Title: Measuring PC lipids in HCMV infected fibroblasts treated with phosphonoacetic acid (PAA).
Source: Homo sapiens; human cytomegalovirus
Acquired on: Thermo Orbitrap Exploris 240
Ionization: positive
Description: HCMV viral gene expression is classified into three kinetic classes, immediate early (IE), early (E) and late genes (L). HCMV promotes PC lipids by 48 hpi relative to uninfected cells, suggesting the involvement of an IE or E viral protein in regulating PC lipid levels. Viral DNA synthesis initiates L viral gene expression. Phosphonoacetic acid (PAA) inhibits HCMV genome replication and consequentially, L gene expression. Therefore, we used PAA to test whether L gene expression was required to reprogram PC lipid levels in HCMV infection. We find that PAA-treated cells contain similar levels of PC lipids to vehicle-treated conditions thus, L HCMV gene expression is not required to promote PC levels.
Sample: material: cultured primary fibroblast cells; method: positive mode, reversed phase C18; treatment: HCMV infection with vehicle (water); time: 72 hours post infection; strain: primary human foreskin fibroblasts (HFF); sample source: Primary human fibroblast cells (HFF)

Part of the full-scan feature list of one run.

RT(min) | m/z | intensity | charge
27.24 | 423.326 | 1.8e5 | -
27.24 | 202.180 | 1.6e5 | -
27.24 | 458.420 | 1.1e5 | -
27.24 | 625.044 | 9.9e4 | -
27.25 | 343.368 | 1.2e5 | -
27.27 | 306.277 | 6.5e5 | -
27.27 | 590.434 | 1.4e5 | -
27.27 | 560.430 | 1.2e5 | -
27.27 | 751.562 | 1.1e5 | -
27.29 | 610.184 | 1.9e5 | -
27.29 | 696.554 | 1.8e5 | -
27.29 | 760.585 | 1.6e5 | -
27.33 | 356.909 | 1.8e5 | -
27.35 | 214.217 | 2.3e5 | -
27.37 | 296.215 | 6.2e5 | -
27.37 | 425.446 | 3.0e5 | -
27.38 | 225.196 | 5.3e5 | -
27.38 | 212.201 | 3.9e5 | -
27.38 | 439.462 | 3.2e5 | -
27.38 | 532.436 | 3.0e5 | -
27.38 | 764.574 | 2.5e5 | -
27.40 | 209.201 | 8.0e5 | -
27.40 | 200.201 | 4.3e5 | -
27.40 | 430.389 | 4.0e5 | -
27.40 | 546.415 | 3.4e5 | -
27.40 | 728.618 | 2.3e5 | -
27.41 | 550.410 | 3.1e5 | -
27.43 | 422.326 | 2.9e5 | -
27.45 | 518.384 | 2.7e5 | -
27.46 | 481.398 | 5.2e5 | -
27.46 | 444.405 | 2.7e5 | -
27.48 | 783.574 | 5.7e5 | -
27.48 | 560.431 | 3.2e5 | -
27.48 | 564.426 | 2.8e5 | -
27.49 | 458.420 | 5.3e5 | -
27.51 | 490.389 | 6.3e5 | 1
27.51 | 436.342 | 5.6e5 | -
27.51 | 532.399 | 5.0e5 | -
27.51 | 549.241 | 4.4e5 | -
27.51 | 544.436 | 2.2e5 | -
27.53 | 821.521 | 6.8e5 | -
27.53 | 262.152 | 2.4e5 | -
27.54 | 495.414 | 6.8e5 | -
27.54 | 546.415 | 4.0e5 | -
27.54 | 578.441 | 3.6e5 | -
27.54 | 214.216 | 2.3e5 | -
27.56 | 472.436 | 5.2e5 | -
27.56 | 312.326 | 4.6e5 | -
27.59 | 577.421 | 5.6e5 | -
27.59 | 257.188 | 2.3e5 | -
27.59 | 790.559 | 1.1e5 | -
27.61 | 360.324 | 3.2e5 | -
27.61 | 562.402 | 2.7e5 | -
27.61 | 310.231 | 2.4e5 | -
27.61 | 506.339 | 2.2e5 | -
27.61 | 424.897 | 1.9e5 | -
27.61 | 279.093 | 1.6e5 | -
27.62 | 548.386 | 2.9e5 | -
27.62 | 362.926 | 2.1e5 | -
27.62 | 226.217 | 1.7e5 | -
27.62 | 750.558 | 1.6e5 | -
27.62 | 244.227 | 8.7e4 | -
27.64 | 506.420 | 3.0e5 | -
27.64 | 425.446 | 1.4e5 | -
27.64 | 482.405 | 7.9e4 | -
27.65 | 556.255 | 2.6e5 | 1
27.65 | 1170.746 | 2.1e5 | -
27.67 | 497.381 | 7.9e4 | -
27.67 | 640.298 | 6.1e4 | -
27.69 | 467.493 | 3.5e5 | -
27.69 | 248.025 | 1.1e5 | -
27.69 | 582.861 | 9.7e4 | -
27.69 | 289.210 | 9.2e4 | -
27.69 | 221.117 | 6.1e4 | -
27.70 | 367.263 | 2.6e5 | 1
27.70 | 317.241 | 2.2e5 | -
27.70 | 624.847 | 7.3e4 | -
27.72 | 453.478 | 2.8e5 | 1
27.72 | 388.355 | 1.0e5 | -
27.72 | 379.916 | 9.0e4 | -
27.72 | 518.384 | 8.8e4 | -
27.72 | 515.891 | 8.6e4 | -
27.72 | 488.872 | 8.4e4 | -
27.75 | 419.316 | 3.2e5 | 1
27.75 | 294.939 | 1.6e5 | -
27.75 | 437.345 | 6.0e4 | -
27.77 | 338.284 | 4.2e5 | 1
27.77 | 634.876 | 9.2e4 | -
27.77 | 482.855 | 6.1e4 | -
27.78 | 423.326 | 2.0e5 | 1
27.78 | 520.436 | 1.7e5 | 1
27.80 | 728.561 | 8.0e4 | -
27.81 | 962.635 | 4.5e5 | 1
27.81 | 441.297 | 9.5e4 | -
27.81 | 446.888 | 8.3e4 | -
27.81 | 654.314 | 6.5e4 | -
27.81 | 226.952 | 6.5e4 | -
27.83 | 356.909 | 1.5e5 | -
27.83 | 463.426 | 1.3e5 | -
27.83 | 983.564 | 1.1e5 | -
27.83 | 1004.682 | 8.9e4 | 1
27.83 | 1046.730 | 8.7e4 | 1
27.83 | 546.415 | 5.9e4 | -
27.85 | 288.922 | 1.1e5 | -
27.86 | 702.864 | 9.8e4 | -
27.88 | 221.117 | 6.7e4 | -
28.53 | 513.842 | 6.7e4 | -
29.04 | 513.842 | 1.4e5 | -
29.04 | 485.811 | 9.8e4 | -
29.04 | 350.982 | 7.5e4 | -
29.04 | 467.837 | 6.8e4 | -
29.04 | 471.795 | 6.5e4 | -
29.31 | 513.842 | 5.9e4 | -
